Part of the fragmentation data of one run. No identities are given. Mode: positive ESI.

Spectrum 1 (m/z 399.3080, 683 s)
- TOP [70-100%]: 399.307
- MID [10-30%]: 123.040
- LOW [0-10%]: 121.064,137.058,181.084,183.067,197.074,209.077,255.120,327.146

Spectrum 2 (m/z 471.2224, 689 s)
- TOP [70-100%]: 209.076
- HIGH [30-70%]: 123.041,137.057,181.084,281.138
- MID [10-30%]: 163.075,195.104,267.121,283.110

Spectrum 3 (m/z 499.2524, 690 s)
- TOP [70-100%]: 123.042,137.058,195.101,223.098,237.113,251.125
- HIGH [30-70%]: 197.085,211.097,249.115,295.152

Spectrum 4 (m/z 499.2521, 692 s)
- TOP [70-100%]: 123.042
- HIGH [30-70%]: 177.087,179.065,179.105,181.084,193.084,197.080,237.107,293.174,497.266

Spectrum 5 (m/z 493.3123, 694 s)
- TOP [70-100%]: 493.315
- MID [10-30%]: 123.041
- LOW [0-10%]: 179.068,179.107,209.081,223.094,235.093,325.167,491.235,491.330

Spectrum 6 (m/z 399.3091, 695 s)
- TOP [70-100%]: 399.311
- LOW [0-10%]: 121.063,123.042,197.080,207.104,209.081,237.112,251.088,295.156,397.177

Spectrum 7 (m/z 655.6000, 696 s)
- TOP [70-100%]: 655.603
- LOW [0-10%]: 123.041,137.057,181.087,193.083,209.079,223.093,323.151,339.135,653.333

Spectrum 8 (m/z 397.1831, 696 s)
- TOP [70-100%]: 209.079
- HIGH [30-70%]: 121.067,123.041,165.058,223.095,251.124,267.121,395.170,395.206,397.189

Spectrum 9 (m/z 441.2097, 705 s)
- TOP [70-100%]: 123.042
- HIGH [30-70%]: 137.057,193.090,195.101,237.103,251.127,267.119,439.230
- MID [10-30%]: 124.048,255.120

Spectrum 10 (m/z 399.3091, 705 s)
- TOP [70-100%]: 399.308
- MID [10-30%]: 121.066,237.113
- LOW [0-10%]: 123.042,137.057,179.069,207.094,209.077,217.108,255.122

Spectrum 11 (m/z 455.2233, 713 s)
- TOP [70-100%]: 123.042,181.082,193.083,197.079,209.079
- HIGH [30-70%]: 125.018,281.136,349.159,453.204,455.227

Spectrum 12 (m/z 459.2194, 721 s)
- TOP [70-100%]: 457.350
- MID [10-30%]: 123.043,197.079
- LOW [0-10%]: 121.062,181.084,183.064,193.085,195.098,237.113,255.116

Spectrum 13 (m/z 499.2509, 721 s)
- TOP [70-100%]: 123.041,181.082,237.111
- HIGH [30-70%]: 153.051,195.101,209.080,255.118,325.164
- MID [10-30%]: 163.072,265.107

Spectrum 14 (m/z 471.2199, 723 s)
- TOP [70-100%]: 123.044,197.081,209.079
- HIGH [30-70%]: 137.056,181.082,195.101,223.092,237.108,267.125,293.141

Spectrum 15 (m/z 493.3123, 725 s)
- TOP [70-100%]: 493.314
- MID [10-30%]: 123.040
- LOW [0-10%]: 80.949,197.078,235.134,251.124,323.151,335.197,381.187,491.242

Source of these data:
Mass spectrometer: maXis
This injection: run type: blank
Data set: Urine Storage Study 5.16.22
